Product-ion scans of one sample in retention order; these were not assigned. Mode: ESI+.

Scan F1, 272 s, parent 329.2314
productMz <- c(107.086, 109.101, 119.086, 121.101, 125.096, 135.117, 137.132, 139.075, 181.122, 229.195, 247.205, 265.216, 275.200, 293.210)
RelativeIntensity <- c(21, 29, 15, 19, 23, 20, 15, 16, 22, 17, 53, 100, 31, 53)

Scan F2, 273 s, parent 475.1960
productMz <- c(105.034, 117.091, 149.023, 149.060, 163.075, 193.086, 240.232, 334.273, 415.185)
RelativeIntensity <- c(19, 4, 7, 100, 11, 8, 5, 19, 2)

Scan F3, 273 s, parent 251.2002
productMz <- c(107.086, 109.101, 119.085, 121.101, 123.117, 127.112, 133.101, 135.117, 147.116, 149.132, 165.128, 215.179, 233.190, 251.200)
RelativeIntensity <- c(36, 48, 24, 100, 23, 26, 32, 58, 33, 26, 37, 40, 39, 47)

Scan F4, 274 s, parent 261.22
productMz <- c(107.086, 121.101, 131.086, 133.101, 135.117, 145.101, 147.117, 149.023, 149.096, 161.132, 163.111, 173.132, 243.210, 261.221)
RelativeIntensity <- c(10, 24, 10, 20, 18, 13, 15, 15, 46, 26, 14, 11, 52, 100)

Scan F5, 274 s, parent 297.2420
productMz <- c(107.086, 109.101, 121.101, 123.117, 135.117, 141.127, 147.117, 149.096, 149.132, 163.112, 233.226, 243.210, 261.221, 279.231)
RelativeIntensity <- c(40, 41, 100, 31, 84, 19, 22, 18, 28, 17, 41, 27, 40, 27)

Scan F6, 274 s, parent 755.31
productMz <- c(131.085, 157.101, 169.101, 195.117, 199.112, 235.148, 253.159, 313.179, 395.183, 455.204, 515.224, 575.245, 635.266, 695.287)
RelativeIntensity <- c(3, 3, 5, 8, 3, 3, 15, 13, 12, 23, 48, 74, 100, 66)

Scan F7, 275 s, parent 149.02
productMz <- c(105.034, 107.086, 121.029, 121.101, 131.049, 131.086, 149.023)
RelativeIntensity <- c(98, 4, 24, 6, 7, 2, 100)

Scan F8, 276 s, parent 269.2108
productMz <- c(107.086, 109.102, 121.101, 123.117, 131.086, 133.101, 135.081, 135.117, 141.127, 149.096, 159.117, 215.179, 233.190, 251.200)
RelativeIntensity <- c(31, 22, 35, 40, 19, 16, 50, 22, 100, 16, 15, 35, 26, 55)

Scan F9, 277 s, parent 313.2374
productMz <- c(107.086, 109.101, 119.086, 121.101, 123.117, 125.096, 133.101, 135.117, 137.096, 147.117, 149.133, 249.221, 259.205, 277.216)
RelativeIntensity <- c(34, 48, 47, 43, 38, 22, 31, 42, 27, 31, 30, 21, 26, 100)

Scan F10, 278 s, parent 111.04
productMz <- c(111.044, 111.081, 111.092)
RelativeIntensity <- c(47, 100, 19)

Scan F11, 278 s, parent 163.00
productMz <- c(105.034, 116.966, 139.982, 145.064)
RelativeIntensity <- c(66, 26, 100, 2)

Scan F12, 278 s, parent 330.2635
productMz <- c(107.086, 109.101, 119.086, 121.101, 123.117, 125.096, 133.101, 135.117, 149.132, 155.106, 161.133, 231.210, 259.205, 277.216)
RelativeIntensity <- c(27, 79, 37, 41, 42, 29, 27, 49, 34, 36, 25, 31, 28, 100)

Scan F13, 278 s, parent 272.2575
productMz <- c(109.101, 121.101, 123.117, 195.136, 210.921, 212.201, 212.237, 214.080, 226.252, 236.237, 242.247, 254.112, 254.247, 272.258)
RelativeIntensity <- c(9, 4, 3, 5, 3, 11, 11, 4, 22, 9, 90, 11, 62, 100)

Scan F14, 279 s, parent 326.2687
productMz <- c(102.055, 109.065, 109.102, 121.101, 133.101, 149.060, 151.111, 189.163, 248.237, 249.221, 266.247, 291.194, 309.875, 317.198)
RelativeIntensity <- c(19, 24, 8, 8, 7, 25, 4, 4, 38, 61, 100, 5, 4, 19)

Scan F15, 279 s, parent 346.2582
productMz <- c(109.102, 121.101, 125.096, 135.117, 149.096, 155.107, 163.148, 167.107, 229.195, 247.205, 257.189, 265.216, 275.200, 293.211)
RelativeIntensity <- c(20, 15, 8, 7, 9, 9, 8, 7, 29, 75, 17, 98, 60, 100)

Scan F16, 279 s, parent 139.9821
productMz <- c(111.969, 116.966, 139.982)
RelativeIntensity <- c(5, 100, 71)

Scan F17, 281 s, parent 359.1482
productMz <- c(105.034, 107.049, 121.028, 125.096, 163.075, 179.070)
RelativeIntensity <- c(56, 2, 87, 3, 84, 100)

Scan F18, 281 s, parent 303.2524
productMz <- c(103.076, 109.101, 111.117, 117.091, 121.101, 123.117, 137.132, 151.149, 193.195, 197.190, 211.206, 229.216, 285.242)
RelativeIntensity <- c(8, 98, 27, 2, 5, 48, 20, 4, 5, 5, 31, 33, 100)

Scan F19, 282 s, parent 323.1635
productMz <- c(107.049, 133.065, 147.080, 151.075, 161.060, 167.143, 176.083, 177.091, 185.096, 189.091, 243.102, 277.216, 281.117, 323.161)
RelativeIntensity <- c(35, 48, 16, 54, 17, 12, 100, 34, 20, 15, 12, 12, 15, 28)

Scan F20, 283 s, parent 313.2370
productMz <- c(107.086, 109.101, 121.101, 125.096, 127.112, 133.101, 147.117, 151.112, 165.127, 189.112, 259.205, 268.263, 277.216, 295.226)
RelativeIntensity <- c(18, 22, 17, 35, 12, 30, 13, 27, 30, 19, 15, 13, 92, 100)

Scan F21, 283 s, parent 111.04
productMz <- c(101.468)
RelativeIntensity <- c(100)

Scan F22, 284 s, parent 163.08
productMz <- c(105.034, 116.966, 139.982)
RelativeIntensity <- c(97, 25, 100)

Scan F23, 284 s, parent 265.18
productMz <- c(105.070, 107.086, 121.101, 131.086, 135.044, 135.080, 149.096, 163.111, 191.106, 205.195, 209.117, 219.174, 247.205, 265.179)
RelativeIntensity <- c(5, 6, 8, 4, 4, 7, 6, 5, 10, 11, 14, 10, 5, 100)

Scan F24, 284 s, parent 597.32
productMz <- c(107.085, 125.096, 183.099, 189.112, 211.094, 227.127, 249.107, 353.228, 387.236, 409.218, 437.214, 597.322)
RelativeIntensity <- c(1, 4, 6, 5, 19, 13, 3, 1, 5, 50, 17, 100)

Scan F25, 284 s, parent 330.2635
productMz <- c(107.086, 109.101, 119.086, 121.101, 123.117, 125.096, 133.101, 135.117, 139.112, 147.117, 149.132, 155.107, 173.117, 277.216)
RelativeIntensity <- c(51, 100, 40, 48, 32, 52, 40, 35, 44, 41, 33, 46, 55, 75)

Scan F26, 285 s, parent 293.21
productMz <- c(107.086, 109.101, 121.101, 135.081, 135.117, 145.101, 149.096, 151.112, 163.112, 205.195, 229.194, 247.205, 275.201, 293.210)
RelativeIntensity <- c(35, 29, 31, 43, 34, 38, 33, 44, 35, 39, 32, 53, 61, 100)

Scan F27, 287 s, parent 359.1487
productMz <- c(105.034, 107.050, 109.102, 111.044, 121.029, 155.010, 163.075, 179.070, 243.098)
RelativeIntensity <- c(66, 3, 2, 3, 92, 4, 93, 100, 2)

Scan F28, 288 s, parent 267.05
productMz <- c(105.034, 109.101, 147.116, 160.991, 179.001, 197.012, 214.986, 215.022, 226.984, 267.054)
RelativeIntensity <- c(15, 3, 2, 4, 21, 100, 5, 33, 2, 12)

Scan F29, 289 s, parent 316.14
productMz <- c(105.034, 106.037, 149.060, 150.063)
RelativeIntensity <- c(23, 15, 100, 99)

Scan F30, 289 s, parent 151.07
productMz <- c(105.034, 106.037, 107.039)
RelativeIntensity <- c(77, 56, 100)

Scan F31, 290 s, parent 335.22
productMz <- c(105.034, 106.037, 149.060, 150.063, 151.065, 152.067, 179.001, 197.012, 198.015, 215.022, 267.053, 268.057, 285.064, 335.219)
RelativeIntensity <- c(100, 29, 87, 39, 11, 4, 7, 28, 8, 8, 12, 7, 3, 7)

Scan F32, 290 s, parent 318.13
productMz <- c(105.034, 106.037, 107.039, 108.041, 149.060, 150.063, 151.065, 152.068)
RelativeIntensity <- c(24, 22, 6, 3, 65, 100, 68, 44)

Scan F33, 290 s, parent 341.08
productMz <- c(105.034, 106.037, 148.989, 149.060, 150.063, 180.978, 210.989, 218.994, 237.004, 263.020, 264.020, 281.030, 282.031)
RelativeIntensity <- c(100, 2, 6, 82, 2, 3, 7, 8, 14, 14, 2, 25, 3)

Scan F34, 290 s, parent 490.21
productMz <- c(105.034, 149.060, 150.063, 197.012, 267.053, 273.077, 285.064, 327.054, 334.096, 345.065, 371.080, 389.090, 475.106, 476.107)
RelativeIntensity <- c(86, 100, 4, 10, 15, 6, 3, 4, 75, 4, 30, 4, 75, 5)

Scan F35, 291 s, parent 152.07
productMz <- c(105.034, 106.037, 107.040, 108.041, 152.068)
RelativeIntensity <- c(6, 23, 9, 22, 100)

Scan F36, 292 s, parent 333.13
productMz <- c(105.034, 106.037, 149.060, 150.063)
RelativeIntensity <- c(12, 8, 100, 93)

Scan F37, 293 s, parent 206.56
productMz <- c(105.034, 106.037, 179.001, 197.012)
RelativeIntensity <- c(100, 3, 14, 52)

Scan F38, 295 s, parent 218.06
productMz <- c(105.034, 106.037, 160.990, 179.001, 197.012, 215.022)
RelativeIntensity <- c(100, 3, 2, 12, 49, 17)

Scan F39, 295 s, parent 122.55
productMz <- c(100.025, 105.034, 116.966)
RelativeIntensity <- c(28, 100, 17)

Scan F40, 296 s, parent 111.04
productMz <- c(111.044, 111.081, 111.092)
RelativeIntensity <- c(29, 100, 27)

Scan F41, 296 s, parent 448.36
productMz <- c(105.034, 116.071, 133.086, 145.065, 149.060, 163.075, 172.952, 176.128, 177.112, 195.123, 220.154, 266.159, 377.327, 448.363)
RelativeIntensity <- c(1, 13, 8, 1, 12, 7, 1, 2, 3, 26, 4, 12, 11, 100)

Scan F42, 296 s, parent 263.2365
productMz <- c(107.086, 109.101, 119.086, 121.101, 123.117, 133.101, 135.117, 147.117, 149.132, 161.132, 163.148, 175.148, 245.226, 263.236)
RelativeIntensity <- c(20, 54, 22, 31, 33, 38, 23, 34, 22, 32, 23, 22, 92, 100)

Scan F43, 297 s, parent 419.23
productMz <- c(123.008, 141.018, 159.029, 169.013, 184.073, 187.024, 197.080, 215.018, 225.076, 243.086, 373.225)
RelativeIntensity <- c(14, 57, 58, 63, 3, 100, 4, 16, 4, 3, 2)

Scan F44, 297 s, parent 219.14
productMz <- c(105.033, 115.041, 122.049, 124.046, 160.100, 164.114, 169.106, 173.119, 178.111, 182.124, 187.117, 196.122, 199.064, 213.079)
RelativeIntensity <- c(9, 12, 9, 26, 13, 8, 37, 22, 89, 16, 100, 62, 8, 11)

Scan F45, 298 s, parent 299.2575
productMz <- c(107.086, 109.101, 111.117, 119.086, 121.101, 123.117, 133.101, 137.132, 141.127, 147.116, 155.143, 161.132, 245.226, 263.237)
RelativeIntensity <- c(46, 100, 52, 42, 46, 81, 57, 35, 71, 50, 91, 48, 67, 35)

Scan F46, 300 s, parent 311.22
productMz <- c(107.086, 109.101, 121.101, 125.096, 135.117, 142.938, 151.112, 153.091, 167.106, 169.122, 195.139, 247.205, 275.200, 293.211)
RelativeIntensity <- c(7, 8, 6, 12, 6, 19, 4, 5, 13, 5, 5, 5, 12, 100)

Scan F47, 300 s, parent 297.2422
productMz <- c(107.086, 109.101, 121.101, 123.081, 123.117, 127.112, 135.117, 139.111, 141.127, 149.132, 233.226, 243.210, 261.221, 279.231)
RelativeIntensity <- c(20, 30, 100, 19, 38, 17, 52, 15, 91, 17, 29, 19, 29, 26)

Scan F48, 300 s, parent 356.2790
productMz <- c(109.102, 128.143, 154.123, 169.122, 172.133, 183.138, 196.133, 261.221, 278.247, 279.232, 292.234, 296.258, 338.269, 356.280)
RelativeIntensity <- c(24, 34, 60, 34, 67, 18, 23, 21, 26, 31, 18, 100, 17, 50)

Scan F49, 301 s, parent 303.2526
productMz <- c(103.076, 109.101, 111.117, 117.091, 123.117, 137.132, 149.059, 151.148, 163.075, 193.195, 211.205, 229.216, 247.227, 285.242)
RelativeIntensity <- c(10, 93, 26, 2, 44, 20, 4, 5, 4, 5, 31, 28, 4, 100)

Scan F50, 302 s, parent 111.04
productMz <- c(111.044, 111.081, 111.092)
RelativeIntensity <- c(28, 100, 20)

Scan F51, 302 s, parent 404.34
productMz <- c(113.964, 116.071, 131.974, 133.086, 149.060, 151.096, 176.128, 211.930, 222.134, 226.253, 259.134, 260.138, 333.299, 404.335)
RelativeIntensity <- c(69, 38, 19, 16, 13, 28, 9, 19, 34, 11, 10, 26, 11, 100)

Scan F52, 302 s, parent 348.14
productMz <- c(105.034, 113.024, 121.029, 149.060, 165.054, 169.085, 174.939)
RelativeIntensity <- c(18, 2, 27, 100, 96, 2, 3)

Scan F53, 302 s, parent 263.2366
productMz <- c(107.086, 109.101, 119.086, 121.101, 123.117, 133.101, 135.117, 147.117, 149.132, 161.132, 163.148, 175.148, 245.226, 263.236)
RelativeIntensity <- c(24, 57, 27, 40, 30, 40, 25, 33, 25, 35, 22, 23, 100, 100)

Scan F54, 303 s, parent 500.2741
productMz <- c(107.086, 109.102, 120.966, 125.000, 133.086, 145.997, 164.008, 169.026, 195.002, 275.089, 337.273, 359.255, 457.232, 457.291)
RelativeIntensity <- c(2, 3, 67, 3, 2, 3, 44, 2, 4, 4, 100, 18, 23, 2)

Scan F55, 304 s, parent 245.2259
productMz <- c(105.070, 107.086, 109.101, 119.086, 121.101, 133.101, 135.117, 147.117, 149.132, 161.132, 163.148, 175.148, 189.164, 245.226)
RelativeIntensity <- c(16, 12, 12, 25, 19, 38, 18, 25, 12, 32, 15, 20, 13, 100)

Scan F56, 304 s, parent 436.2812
productMz <- c(109.101, 141.054, 151.039, 155.010, 169.049, 197.117, 264.268, 282.279, 362.244, 418.271, 436.279)
RelativeIntensity <- c(3, 2, 3, 4, 3, 3, 100, 51, 9, 10, 5)

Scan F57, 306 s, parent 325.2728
productMz <- c(107.086, 109.101, 111.081, 111.117, 121.101, 123.117, 125.096, 135.117, 137.132, 139.112, 149.132, 153.127, 163.148, 325.273)
RelativeIntensity <- c(40, 50, 14, 22, 72, 20, 14, 62, 12, 12, 25, 14, 13, 100)

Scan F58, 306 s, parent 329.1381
productMz <- c(105.034, 117.055, 119.049, 149.060, 163.075)
RelativeIntensity <- c(14, 2, 34, 75, 100)

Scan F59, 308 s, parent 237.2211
productMz <- c(107.086, 109.065, 109.101, 111.081, 111.117, 121.101, 123.117, 135.117, 137.133, 149.132, 163.148, 177.164, 219.211, 237.221)
RelativeIntensity <- c(40, 17, 49, 16, 18, 67, 38, 80, 20, 57, 36, 11, 100, 88)

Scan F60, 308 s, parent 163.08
productMz <- c(105.034, 109.065, 116.966, 119.049, 139.982)
RelativeIntensity <- c(18, 3, 5, 100, 34)

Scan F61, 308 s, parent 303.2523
productMz <- c(103.076, 109.101, 111.117, 117.091, 123.117, 137.133, 151.148, 193.194, 211.206, 229.216, 285.242)
RelativeIntensity <- c(9, 100, 25, 2, 44, 22, 4, 4, 35, 27, 88)

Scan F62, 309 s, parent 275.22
productMz <- c(103.076, 105.070, 109.101, 123.117, 135.117, 145.101, 154.942, 159.117, 165.164, 172.953, 183.174, 201.185, 228.978, 257.210)
RelativeIntensity <- c(8, 4, 100, 24, 7, 4, 4, 5, 8, 8, 48, 26, 11, 69)

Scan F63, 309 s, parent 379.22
productMz <- c(175.015, 193.026, 249.088, 305.151)
RelativeIntensity <- c(100, 36, 23, 2)

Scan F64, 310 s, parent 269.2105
productMz <- c(107.086, 109.101, 113.096, 121.101, 123.117, 125.096, 135.117, 141.127, 149.132, 155.107, 205.195, 223.205, 233.190, 251.201)
RelativeIntensity <- c(14, 16, 16, 23, 13, 34, 17, 33, 8, 100, 8, 19, 9, 14)

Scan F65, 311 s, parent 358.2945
productMz <- c(102.055, 105.070, 109.102, 119.086, 121.102, 133.101, 211.060, 245.226, 262.253, 263.237, 280.263, 298.274, 322.274, 340.284)
RelativeIntensity <- c(19, 9, 9, 15, 12, 17, 20, 15, 100, 16, 77, 16, 19, 39)

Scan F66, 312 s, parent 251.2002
productMz <- c(107.086, 109.101, 121.101, 123.117, 125.096, 135.080, 135.117, 149.133, 191.179, 201.164, 215.180, 219.174, 233.190, 251.201)
RelativeIntensity <- c(35, 49, 63, 23, 86, 16, 81, 18, 100, 15, 16, 36, 21, 42)

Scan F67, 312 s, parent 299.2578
productMz <- c(107.086, 109.102, 111.117, 121.101, 123.117, 133.101, 135.117, 137.133, 141.127, 149.132, 151.148, 243.232, 245.228, 299.258)
RelativeIntensity <- c(6, 43, 16, 6, 30, 7, 8, 8, 6, 6, 8, 18, 6, 100)

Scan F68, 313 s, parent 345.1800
productMz <- c(158.982, 215.044, 233.055, 289.117, 345.180)
RelativeIntensity <- c(1, 11, 8, 39, 100)

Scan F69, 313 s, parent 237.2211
productMz <- c(107.086, 109.101, 111.081, 111.117, 121.101, 123.117, 135.117, 137.132, 139.112, 149.132, 163.148, 177.164, 219.211, 237.221)
RelativeIntensity <- c(32, 50, 16, 15, 81, 36, 87, 27, 11, 58, 34, 12, 95, 100)

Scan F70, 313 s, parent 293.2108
productMz <- c(105.070, 107.086, 109.102, 119.086, 121.101, 125.096, 133.101, 149.096, 151.112, 163.112, 179.143, 247.205, 275.200, 293.210)
RelativeIntensity <- c(26, 25, 20, 24, 21, 45, 29, 39, 33, 24, 71, 26, 55, 100)

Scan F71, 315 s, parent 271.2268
productMz <- c(105.070, 107.086, 109.101, 111.117, 119.086, 121.101, 123.117, 133.101, 135.117, 137.096, 147.117, 161.132, 217.195, 235.206)
RelativeIntensity <- c(23, 22, 76, 29, 40, 42, 38, 51, 50, 21, 45, 41, 100, 32)

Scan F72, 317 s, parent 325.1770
productMz <- c(110.984, 138.979, 156.990, 213.052)
RelativeIntensity <- c(3, 30, 100, 20)

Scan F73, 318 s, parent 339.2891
productMz <- c(107.086, 109.102, 111.081, 111.117, 121.101, 123.117, 125.097, 135.117, 139.112, 149.132, 163.147, 247.242, 265.251, 339.288)
RelativeIntensity <- c(25, 47, 8, 18, 48, 20, 10, 44, 8, 25, 10, 13, 13, 100)

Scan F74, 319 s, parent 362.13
productMz <- c(105.034, 106.037, 163.075, 164.079, 165.081, 179.001, 197.012, 215.023, 341.070)
RelativeIntensity <- c(100, 10, 47, 20, 13, 4, 16, 5, 4)

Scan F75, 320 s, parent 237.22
productMz <- c(107.086, 109.101, 111.080, 111.117, 121.101, 123.117, 135.117, 137.132, 149.132, 163.148, 177.163, 219.089, 219.211, 237.221)
RelativeIntensity <- c(33, 41, 14, 11, 72, 36, 76, 25, 53, 30, 12, 12, 91, 100)

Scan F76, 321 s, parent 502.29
productMz <- c(109.102, 120.966, 121.101, 135.117, 145.998, 164.008, 195.003, 265.252, 339.289, 361.271, 459.248)
RelativeIntensity <- c(3, 58, 3, 4, 3, 38, 4, 2, 100, 7, 22)

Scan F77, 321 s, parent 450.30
productMz <- c(109.101, 110.097, 123.117, 155.010, 278.284, 296.294, 376.261, 404.127, 422.134, 427.143, 432.286, 445.153, 450.305)
RelativeIntensity <- c(6, 3, 3, 4, 100, 59, 10, 6, 9, 5, 11, 4, 6)

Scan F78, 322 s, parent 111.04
productMz <- c(102.957)
RelativeIntensity <- c(100)

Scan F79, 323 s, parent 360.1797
productMz <- c(102.055, 105.034, 109.102, 121.101, 135.117, 163.075, 252.268, 264.268, 265.252, 282.279, 300.289, 306.280, 324.289, 342.300)
RelativeIntensity <- c(8, 41, 3, 4, 3, 100, 6, 49, 18, 74, 14, 4, 15, 22)

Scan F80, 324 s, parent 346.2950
productMz <- c(107.086, 109.101, 121.101, 123.117, 135.116, 163.075, 264.268, 265.252, 270.279, 282.279, 292.263, 300.288, 310.274, 328.285)
RelativeIntensity <- c(12, 16, 19, 5, 19, 4, 23, 46, 15, 100, 24, 16, 15, 4)

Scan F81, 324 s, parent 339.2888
productMz <- c(107.086, 109.101, 111.081, 111.117, 121.101, 123.117, 135.117, 139.112, 149.132, 163.148, 167.143, 265.252, 321.244, 339.289)
RelativeIntensity <- c(30, 41, 11, 16, 55, 19, 46, 10, 25, 10, 7, 14, 10, 100)

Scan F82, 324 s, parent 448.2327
productMz <- c(105.034, 149.060, 163.075)
RelativeIntensity <- c(30, 44, 100)

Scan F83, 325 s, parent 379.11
productMz <- c(105.034, 113.000, 163.075, 169.026)
RelativeIntensity <- c(33, 6, 100, 13)

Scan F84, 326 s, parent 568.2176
productMz <- c(105.034, 149.060, 193.086)
RelativeIntensity <- c(14, 100, 14)

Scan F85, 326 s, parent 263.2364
productMz <- c(109.101, 119.086, 121.101, 123.117, 133.101, 135.117, 147.117, 149.133, 161.132, 163.148, 165.164, 175.148, 245.226, 263.236)
RelativeIntensity <- c(53, 22, 31, 30, 35, 28, 33, 28, 30, 26, 19, 25, 100, 98)

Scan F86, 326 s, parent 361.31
productMz <- c(105.034, 106.037, 163.075, 164.079, 265.272, 283.282)
RelativeIntensity <- c(52, 27, 100, 97, 4, 6)

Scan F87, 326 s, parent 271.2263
productMz <- c(107.086, 109.101, 111.117, 113.096, 119.086, 121.101, 123.117, 127.112, 133.101, 135.117, 137.133, 147.117, 161.132, 217.195)
RelativeIntensity <- c(29, 63, 21, 100, 17, 19, 33, 45, 24, 24, 17, 29, 26, 39)

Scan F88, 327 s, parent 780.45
productMz <- c(155.010, 266.284, 284.294, 364.260, 420.287, 438.298)
RelativeIntensity <- c(6, 100, 42, 9, 16, 8)

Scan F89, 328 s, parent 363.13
productMz <- c(105.034, 106.037, 163.075, 164.079, 165.081, 166.083, 179.001, 197.012, 198.015, 215.022, 341.069, 342.073)
RelativeIntensity <- c(100, 26, 36, 17, 5, 2, 5, 21, 5, 6, 3, 2)

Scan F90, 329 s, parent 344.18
productMz <- c(105.034, 106.037, 163.075, 164.079)
RelativeIntensity <- c(100, 50, 93, 93)

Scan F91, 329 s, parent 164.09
productMz <- c(105.034, 106.037)
RelativeIntensity <- c(44, 100)

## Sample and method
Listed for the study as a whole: Homo sapiens, Felis catus
Mass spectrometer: qExactive
Method: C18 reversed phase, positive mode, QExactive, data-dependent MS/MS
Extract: 70% methanol swab extract
Data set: Fermentation Festival Samples GNPS
Keywords: Fermentation
